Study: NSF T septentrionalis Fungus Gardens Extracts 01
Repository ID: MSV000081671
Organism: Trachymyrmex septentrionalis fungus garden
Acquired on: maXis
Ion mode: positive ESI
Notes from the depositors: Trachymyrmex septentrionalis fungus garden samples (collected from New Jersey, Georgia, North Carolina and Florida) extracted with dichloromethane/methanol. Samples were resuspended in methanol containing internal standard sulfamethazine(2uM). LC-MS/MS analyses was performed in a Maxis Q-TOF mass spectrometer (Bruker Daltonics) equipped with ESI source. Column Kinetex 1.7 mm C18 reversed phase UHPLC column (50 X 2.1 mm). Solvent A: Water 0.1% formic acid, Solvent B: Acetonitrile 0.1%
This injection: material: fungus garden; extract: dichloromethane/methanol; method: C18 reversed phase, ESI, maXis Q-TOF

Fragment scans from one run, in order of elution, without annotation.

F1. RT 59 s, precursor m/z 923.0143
923.010 100
790.993 6
789.994 41
678.958 7
677.984 22
566.963 5
565.970 20
341.948 5
321.924 5
246.933 5

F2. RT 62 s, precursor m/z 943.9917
943.994 100
902.012 14
789.980 5
660.647 6
498.500 6
490.484 5
489.494 5
442.477 5
433.484 15
323.026 7

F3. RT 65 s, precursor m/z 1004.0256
944.095 13
943.994 100
916.793 15
902.005 13
546.491 13
544.515 13
507.499 18
465.414 12
441.433 14
413.932 19

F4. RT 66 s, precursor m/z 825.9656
825.970 100
823.020 7
694.722 7
674.842 8
634.017 5
610.715 5
596.835 5
580.539 4
574.895 6
417.055 5

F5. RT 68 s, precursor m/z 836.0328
836.038 70
809.005 19
807.999 100
682.686 16
675.980 16
576.977 17
574.854 18
560.316 23
412.884 17
401.851 21

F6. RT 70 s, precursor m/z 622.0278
622.024 100
593.569 9
577.812 9
540.007 25
444.747 8
432.106 12
419.118 8
412.834 10
308.772 7
265.941 9

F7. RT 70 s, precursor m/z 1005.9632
1005.954 100
944.987 11
943.997 78
921.994 19
902.003 9
802.051 9
640.981 8
491.918 9
489.028 9
249.156 28

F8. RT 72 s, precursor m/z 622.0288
622.028 100
602.150 10
540.005 45
531.169 9
526.764 9
510.176 15
467.819 8
451.278 8
368.991 14
236.989 12

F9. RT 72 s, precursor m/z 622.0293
622.031 100
540.003 31
471.121 10
461.025 9
395.997 14
355.208 10
345.002 10
342.980 9
342.821 12
309.953 9

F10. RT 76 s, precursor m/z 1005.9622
1005.966 100
945.012 9
944.005 39
922.074 7
921.997 22
872.026 7
488.784 7
474.812 10
444.845 7
249.159 20

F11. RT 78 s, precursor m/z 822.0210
822.016 100
698.842 20
693.972 21
688.735 21
677.066 28
676.849 21
672.071 25
585.873 22
447.901 25
413.052 25

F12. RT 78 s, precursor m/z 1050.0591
1048.067 23
1011.907 27
1005.995 20
1000.625 19
923.006 29
922.016 100
790.100 19
476.447 17
432.863 28
195.144 25

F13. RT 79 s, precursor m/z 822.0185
822.025 100
708.776 15
707.628 16
693.955 30
669.680 20
599.017 15
592.676 23
498.886 16
400.980 16
374.942 20

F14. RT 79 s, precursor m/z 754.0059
718.723 14
713.957 41
712.961 34
711.971 100
624.941 14
584.068 15
553.187 16
529.927 23
505.103 16
466.968 19

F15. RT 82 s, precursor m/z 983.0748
944.007 11
923.010 25
922.009 100
903.102 15
794.605 10
707.961 10
624.760 16
441.528 12
386.684 18
249.150 17

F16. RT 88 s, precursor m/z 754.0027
713.955 32
712.968 17
711.955 100
661.099 13
616.905 15
581.477 9
540.936 9
518.907 11
322.989 16
295.049 12

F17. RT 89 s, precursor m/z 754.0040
714.952 11
713.953 23
712.976 16
711.964 100
674.891 9
656.981 9
555.927 9
543.056 9
517.769 10
472.885 10

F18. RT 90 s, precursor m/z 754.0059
714.959 15
713.957 19
711.959 100
678.429 14
579.939 17
531.948 14
518.988 17
515.988 16
443.858 14
236.963 15

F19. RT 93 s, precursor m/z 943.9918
943.992 100
654.750 3
639.908 3
630.366 4
553.028 3
498.493 3
489.486 8
451.492 3
387.800 5
267.158 3

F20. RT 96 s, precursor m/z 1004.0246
945.987 13
943.993 100
943.913 10
922.002 12
910.621 9
885.221 12
789.964 13
780.796 12
762.767 9
718.792 8

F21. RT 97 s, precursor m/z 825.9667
825.971 100
823.014 15
822.008 17
728.124 8
684.975 7
676.138 6
526.841 6
504.992 6
353.983 8
246.961 9

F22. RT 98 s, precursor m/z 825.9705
825.964 100
822.073 4
822.011 14
809.051 4
583.927 4
581.951 4
410.965 4
307.227 4
252.880 4
209.013 5

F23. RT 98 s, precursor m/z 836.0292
836.030 100
808.998 31
807.996 71
742.948 15
687.224 16
642.918 14
634.786 19
628.056 14
627.730 16
372.081 15

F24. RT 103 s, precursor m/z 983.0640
943.991 39
923.015 15
922.008 100
820.063 9
789.978 10
762.833 11
652.311 9
438.422 13
398.973 9
267.192 10

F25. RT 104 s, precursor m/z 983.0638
943.990 17
924.026 14
923.023 32
922.009 100
702.744 8
660.800 8
647.131 8
478.940 9
407.952 9
400.885 9

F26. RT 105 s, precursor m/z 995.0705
923.060 10
922.991 11
922.017 100
720.760 10
647.227 9
533.511 10
532.019 10
498.993 15
417.167 9
406.892 10

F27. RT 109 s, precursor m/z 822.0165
822.022 100
704.810 23
657.098 30
656.579 29
611.883 25
602.901 30
518.999 25
506.877 23
503.009 29
443.882 27

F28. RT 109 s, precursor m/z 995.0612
923.005 25
922.002 100
920.668 10
766.715 8
748.039 11
701.506 10
672.872 11
671.211 14
663.720 10
413.436 12

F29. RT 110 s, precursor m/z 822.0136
822.015 100
759.389 17
710.539 12
622.893 17
588.879 12
569.193 16
548.690 11
495.992 18
422.792 11
370.807 17

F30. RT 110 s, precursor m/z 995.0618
923.015 26
922.012 100
812.762 12
790.539 11
734.126 10
694.237 11
634.128 11
477.246 14
457.951 11
425.891 11

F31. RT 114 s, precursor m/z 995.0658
923.078 19
923.015 32
922.008 100
823.118 10
788.740 10
677.855 10
670.738 9
608.763 10
446.323 14
345.978 21

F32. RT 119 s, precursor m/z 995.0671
993.285 10
923.001 33
922.081 22
922.007 100
843.399 11
778.679 11
771.815 8
766.990 9
682.939 10
215.031 10

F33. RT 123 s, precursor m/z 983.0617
944.005 18
923.063 14
923.010 31
922.010 100
718.846 10
650.780 10
529.773 9
325.124 10
286.986 9
238.077 9

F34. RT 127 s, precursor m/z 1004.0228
944.992 30
943.984 100
922.007 36
812.891 18
451.994 27
442.471 19
426.476 20
408.460 20
349.960 20
216.021 17

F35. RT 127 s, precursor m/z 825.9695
825.970 100
822.017 22
752.959 7
726.918 7
720.757 6
693.969 6
616.797 7
558.264 7
413.008 6
195.102 9

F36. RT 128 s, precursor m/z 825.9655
825.969 100
822.028 9
596.844 6
581.921 8
535.848 5
500.905 5
469.911 4
449.870 5
215.033 6
195.134 5

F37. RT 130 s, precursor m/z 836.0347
836.039 66
808.997 14
808.001 100
677.000 17
663.126 12
623.305 17
570.759 16
541.361 21
340.898 19
285.060 14

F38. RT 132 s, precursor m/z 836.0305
836.042 85
809.064 9
808.000 100
762.680 10
594.886 19
543.963 13
488.654 9
431.109 9
404.771 9
343.919 8

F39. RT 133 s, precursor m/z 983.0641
944.985 11
943.997 31
923.017 38
922.013 100
790.100 12
763.213 12
652.743 10
395.063 10
391.335 11
377.467 16

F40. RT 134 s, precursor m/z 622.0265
622.034 100
540.038 15
532.878 10
520.008 11
492.926 15
476.109 12
463.956 11
421.937 10
393.967 13
270.977 11

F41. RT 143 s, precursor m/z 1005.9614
1005.967 100
945.001 15
944.002 72
923.019 14
771.034 14
687.674 13
548.518 17
433.483 17
301.074 14
215.025 23

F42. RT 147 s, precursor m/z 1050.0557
1050.043 15
1006.008 17
943.982 19
923.023 27
922.018 100
917.004 18
821.091 17
743.350 16
582.021 15
410.422 25

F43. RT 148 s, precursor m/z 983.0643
943.990 11
924.039 10
923.000 26
922.004 100
758.710 9
631.798 11
462.173 8
447.018 11
369.081 8
301.066 11

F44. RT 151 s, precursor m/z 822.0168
822.021 100
639.122 11
632.668 18
627.894 15
611.025 10
536.669 17
522.364 11
361.008 14
323.046 10
301.063 18

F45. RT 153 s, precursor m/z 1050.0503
1023.960 22
1005.964 28
978.986 18
922.063 16
921.997 100
873.297 18
842.155 19
774.021 16
267.898 15
229.050 16

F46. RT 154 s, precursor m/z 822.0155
822.014 100
677.411 33
672.966 38
644.851 35
511.492 31
496.040 43
415.064 34
399.968 35
301.069 32
266.843 38

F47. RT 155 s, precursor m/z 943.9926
943.992 100
902.002 11
727.930 7
507.496 7
433.472 12
432.476 8
414.005 11
400.065 7
380.939 7
294.064 8

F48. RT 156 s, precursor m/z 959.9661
957.987 100
901.993 29
746.009 15
691.166 15
570.883 16
570.722 17
481.492 17
456.448 16
451.486 22
301.072 26

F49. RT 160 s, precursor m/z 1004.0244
944.992 31
943.996 100
922.034 17
813.748 12
738.673 14
676.901 16
611.083 15
456.923 13
451.486 16
402.470 15

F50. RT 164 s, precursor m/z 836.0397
836.034 99
809.005 26
808.054 16
807.992 100
712.738 13
642.645 14
639.447 16
526.147 20
414.800 13
260.966 14

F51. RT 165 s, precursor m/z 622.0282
622.032 100
586.380 12
558.010 12
540.032 18
540.002 18
520.123 15
491.911 13
477.997 11
413.120 11
273.103 13

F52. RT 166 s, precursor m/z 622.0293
622.023 100
588.270 13
558.015 16
540.008 27
527.152 15
477.142 13
371.971 14
358.876 13
321.246 14
271.175 19

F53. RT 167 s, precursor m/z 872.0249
829.985 100
817.155 19
671.710 14
646.499 16
611.285 14
581.805 20
539.875 17
484.795 14
473.993 17
353.048 18

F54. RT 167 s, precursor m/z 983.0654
923.015 25
922.006 100
903.906 13
843.855 14
800.818 12
703.362 12
590.061 15
576.849 18
448.839 12
406.996 13

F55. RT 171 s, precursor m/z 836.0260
836.027 34
834.011 9
808.006 100
666.770 13
648.901 9
585.636 9
518.947 10
515.956 14
487.405 9
350.905 9

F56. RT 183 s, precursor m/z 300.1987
285.035 12
255.052 13
239.090 81
238.087 16
228.126 13
218.102 12
216.127 53
213.955 18
213.004 13
202.107 100

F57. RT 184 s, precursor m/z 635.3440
599.389 30
550.763 17
507.927 13
433.852 14
412.854 13
411.845 15
411.071 14
390.836 13
314.171 100
217.124 43

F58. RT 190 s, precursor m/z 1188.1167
981.666 10
944.996 23
943.992 100
894.936 9
841.263 10
515.892 12
271.150 10
268.115 17
267.114 51
264.786 10

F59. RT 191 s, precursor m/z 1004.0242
945.040 12
943.991 100
922.052 15
922.010 13
881.979 10
780.410 9
723.547 18
509.027 9
335.025 10
216.062 9

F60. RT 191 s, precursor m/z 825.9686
825.964 100
801.880 10
673.938 7
635.331 10
583.162 10
558.654 8
431.196 8
366.768 9
283.073 8
244.141 8

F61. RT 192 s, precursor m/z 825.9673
825.970 100
823.023 10
822.027 11
636.535 13
560.931 14
558.832 12
458.789 10
317.935 11
302.861 12
275.081 10

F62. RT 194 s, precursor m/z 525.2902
525.283 100
481.181 12
424.493 11
408.032 10
370.936 14
350.937 12
286.849 14
263.057 12
203.977 15
167.031 19

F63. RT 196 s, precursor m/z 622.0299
622.025 100
544.938 12
541.003 14
488.886 14
483.165 14
457.977 14
408.873 17
401.922 14
213.122 32
188.866 14

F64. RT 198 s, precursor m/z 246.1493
246.152 29
238.909 12
237.985 5
237.252 4
237.144 100
228.139 41
182.996 9

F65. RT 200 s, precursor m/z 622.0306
622.027 100
540.009 11
475.770 12
404.995 12
374.976 14
361.206 12
331.231 12
268.937 12
213.129 14
209.139 20

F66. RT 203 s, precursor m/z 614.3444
614.346 100
430.150 2
412.923 3
391.050 3
375.014 2
314.163 3
294.946 3
257.990 3
250.801 2
240.129 3

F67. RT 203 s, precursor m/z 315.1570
315.159 100
312.330 19
293.142 30
277.099 28
260.059 15
249.003 17
240.113 22
234.079 13
218.102 15
215.028 12

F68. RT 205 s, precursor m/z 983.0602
943.993 13
922.998 15
922.010 100
877.449 14
748.009 13
706.868 12
654.176 17
484.150 15
466.447 14
299.046 12

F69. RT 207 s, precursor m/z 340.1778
338.343 64
338.168 53
337.670 100
317.207 30
277.100 31
262.147 39
259.113 25
250.119 33
224.076 29
191.147 28

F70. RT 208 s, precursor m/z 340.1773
340.174 96
338.348 100
322.122 29
279.265 44
261.033 35
257.261 41
256.265 31
245.164 44
199.955 34
193.111 40

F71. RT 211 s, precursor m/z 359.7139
337.166 100
331.216 23
321.136 25
315.165 33
313.200 44
227.107 24
225.983 20
216.125 32
207.053 38
202.131 24

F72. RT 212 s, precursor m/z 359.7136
337.167 48
304.119 33
279.087 26
277.098 38
266.971 41
240.108 47
219.016 30
218.098 24
216.125 100
187.026 23

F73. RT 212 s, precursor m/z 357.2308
355.285 65
337.173 100
324.220 61
277.101 56
271.130 40
266.146 48
250.154 36
217.134 48
216.118 40
202.110 69

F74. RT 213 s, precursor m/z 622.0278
622.027 100
517.996 9
511.178 15
462.828 9
458.763 12
433.878 11
386.736 13
340.007 10
330.168 10
304.831 10

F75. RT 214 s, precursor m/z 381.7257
359.187 100
345.223 24
318.937 28
274.961 26
241.059 24
240.110 25
216.162 31
214.068 32
196.081 26
183.080 32

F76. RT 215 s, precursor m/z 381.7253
359.179 92
347.176 52
345.009 55
338.192 84
306.148 52
205.093 58
196.082 61
189.042 48
183.078 100
176.109 60

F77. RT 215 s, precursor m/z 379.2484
377.178 30
359.686 29
359.183 100
337.169 35
319.152 23
277.109 23
240.112 26
218.094 54
217.004 36
205.089 29

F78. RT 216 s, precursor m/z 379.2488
359.187 63
325.350 56
322.163 67
306.151 59
293.138 64
290.008 61
277.097 52
240.113 100
222.947 51
213.131 56

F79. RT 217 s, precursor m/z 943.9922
943.993 100
903.012 9
902.199 9
752.527 8
735.302 9
732.874 8
658.298 11
494.015 8
357.043 7
356.956 7

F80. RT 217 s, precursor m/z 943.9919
943.990 100
789.979 11
746.742 9
670.906 8
657.962 13
630.864 9
550.480 11
538.941 8
424.981 9
424.480 12

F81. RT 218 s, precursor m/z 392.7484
356.972 79
355.169 79
354.865 93
330.065 79
295.193 79
263.088 87
244.964 79
213.113 100
206.153 79
194.857 73

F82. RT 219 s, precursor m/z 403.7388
381.701 80
381.195 100
360.184 58
355.018 69
277.100 70
271.125 59
251.087 46
244.058 59
223.094 46
221.118 46

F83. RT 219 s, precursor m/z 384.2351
367.228 2
257.116 3
248.111 4
214.004 3
211.129 6
205.131 100
202.130 2
184.151 7
183.148 35
178.120 3

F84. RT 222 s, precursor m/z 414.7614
405.176 59
377.021 64
375.205 77
359.148 59
345.032 65
343.299 74
296.159 63
247.154 57
233.078 100
210.983 65

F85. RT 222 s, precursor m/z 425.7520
403.706 21
403.209 100
400.161 22
375.194 51
365.163 21
307.148 22
284.141 42
267.017 24
261.131 34
218.098 24

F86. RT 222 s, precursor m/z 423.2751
421.222 54
403.703 52
394.713 52
349.208 57
331.171 47
286.938 64
261.127 69
241.105 62
240.110 100
218.092 58

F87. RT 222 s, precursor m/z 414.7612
303.117 66
298.066 53
283.021 57
270.166 69
267.185 56
236.147 53
234.080 63
233.079 100
195.122 63
179.134 54

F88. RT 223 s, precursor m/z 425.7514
424.107 43
403.707 46
403.203 100
361.013 35
347.176 52
306.153 33
294.956 58
284.097 34
268.999 33
243.121 33

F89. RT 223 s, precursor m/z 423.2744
419.223 84
404.209 69
403.710 50
331.220 48
273.021 68
265.161 45
262.132 41
245.067 42
240.110 100
218.098 78

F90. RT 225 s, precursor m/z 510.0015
506.223 39
480.479 60
451.488 100
442.984 46
433.481 91
370.459 41
368.968 38
331.984 58
325.151 56
227.234 39

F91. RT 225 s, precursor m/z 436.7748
369.116 96
340.923 94
325.240 85
288.155 88
276.979 96
261.995 77
261.134 79
252.084 100
250.937 88
246.851 82

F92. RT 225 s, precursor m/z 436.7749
435.226 100
391.187 87
349.033 71
322.153 93
311.984 78
300.857 75
266.081 71
265.076 72
221.136 68
194.935 68

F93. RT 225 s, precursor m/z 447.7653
435.224 68
425.716 93
425.220 71
391.196 65
309.186 69
284.135 100
264.120 56
262.128 45
232.951 56
221.137 64

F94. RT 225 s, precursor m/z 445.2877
425.722 100
425.218 80
409.170 54
331.185 49
303.132 46
284.137 44
263.120 44
262.126 44
256.936 50
246.121 54

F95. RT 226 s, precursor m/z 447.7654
435.193 57
425.219 59
368.859 45
333.007 63
313.034 100
306.173 66
271.064 49
262.129 57
201.104 65
177.113 65

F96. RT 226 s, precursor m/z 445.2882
425.225 66
365.151 66
339.193 83
328.161 100
323.114 76
310.970 72
306.144 97
288.166 81
270.068 88
226.122 67

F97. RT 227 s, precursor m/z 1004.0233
944.998 10
943.993 100
882.040 8
857.079 6
804.947 8
768.757 6
721.124 8
551.080 6
483.845 8
189.058 9

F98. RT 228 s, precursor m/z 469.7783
463.252 58
447.238 100
435.215 51
348.171 52
306.157 56
305.163 57
283.168 52
262.121 54
261.132 83
240.111 54

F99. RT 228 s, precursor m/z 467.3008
447.735 93
447.236 69
391.192 100
306.151 75
250.996 68
248.997 92
243.115 74
240.127 73
196.084 67
177.109 69

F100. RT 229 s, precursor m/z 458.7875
448.191 100
436.021 74
386.871 71
370.944 86
356.156 75
305.160 67
300.909 69
256.904 71
255.058 76
177.120 96

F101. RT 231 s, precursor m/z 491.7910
470.264 93
450.102 80
441.325 100
344.831 77
336.879 80
262.121 83
239.124 90
223.155 88
202.108 80
177.112 85

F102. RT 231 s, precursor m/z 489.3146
487.299 72
469.745 100
439.156 72
436.910 70
349.059 93
342.926 77
323.230 83
221.143 97
219.144 75
198.154 77

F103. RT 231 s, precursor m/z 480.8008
479.160 70
455.930 67
423.187 64
370.108 66
362.961 68
320.932 91
286.001 100
279.037 96
269.121 87
210.107 84

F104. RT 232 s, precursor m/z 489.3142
438.249 44
431.142 47
396.996 44
340.168 47
331.168 52
255.055 41
249.119 54
247.094 44
221.138 47
177.112 100

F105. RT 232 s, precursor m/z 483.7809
467.144 74
461.160 85
429.228 69
376.204 70
349.169 100
293.997 70
287.144 67
221.140 65
189.182 71
188.102 85

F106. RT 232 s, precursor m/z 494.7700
494.775 100
492.258 13
491.753 10
475.026 10
444.141 11
376.969 11
360.188 18
322.890 14
300.889 12
221.070 11

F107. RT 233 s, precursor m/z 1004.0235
946.174 18
945.000 33
943.996 100
922.001 30
691.039 14
592.778 13
572.732 11
547.499 14
451.945 14
374.922 12

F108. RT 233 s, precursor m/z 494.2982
491.768 100
491.294 52
491.262 54
454.962 41
447.738 33
409.971 32
393.266 36
304.004 33
257.112 32
177.114 33

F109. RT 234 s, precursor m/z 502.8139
483.297 38
481.273 39
458.311 40
347.155 33
345.134 37
325.989 41
321.128 31
305.154 35
283.179 39
221.139 100

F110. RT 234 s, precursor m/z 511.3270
491.262 100
489.489 40
433.478 50
424.978 42
424.469 62
379.668 47
376.211 38
375.205 42
368.963 38
339.973 57

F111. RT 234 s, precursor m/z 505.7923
479.247 100
460.231 71
395.481 83
386.478 46
381.016 57
375.195 64
323.035 51
287.045 53
282.938 54
248.958 49

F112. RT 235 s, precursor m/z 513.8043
479.239 55
434.890 38
414.928 40
393.203 100
382.002 46
375.200 43
353.217 39
325.995 40
285.061 40
262.123 38

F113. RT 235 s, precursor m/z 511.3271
453.972 72
433.487 57
424.925 51
404.483 100
400.837 52
375.186 78
321.061 56
312.969 86
188.100 64
177.107 53

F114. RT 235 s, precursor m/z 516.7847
516.782 100
514.286 9
513.774 13
442.492 12
434.962 8
384.860 9
378.943 9
377.465 11
374.797 7
316.984 8

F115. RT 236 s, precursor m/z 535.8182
399.847 52
372.177 50
343.201 42
329.128 58
309.060 52
298.907 46
251.124 54
239.166 45
221.135 100
177.120 47

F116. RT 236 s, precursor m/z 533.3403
374.906 64
373.053 76
353.217 64
349.207 65
347.147 63
331.182 64
283.198 58
265.163 100
261.120 56
166.089 58

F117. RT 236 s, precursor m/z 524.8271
445.017 43
435.218 40
404.462 49
287.139 38
287.117 45
223.914 38
219.139 38
199.121 52
189.947 42
177.110 100

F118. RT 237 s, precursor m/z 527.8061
479.241 49
433.038 49
419.232 100
349.183 50
347.170 49
333.141 59
331.169 80
311.031 53
283.190 47
231.022 63
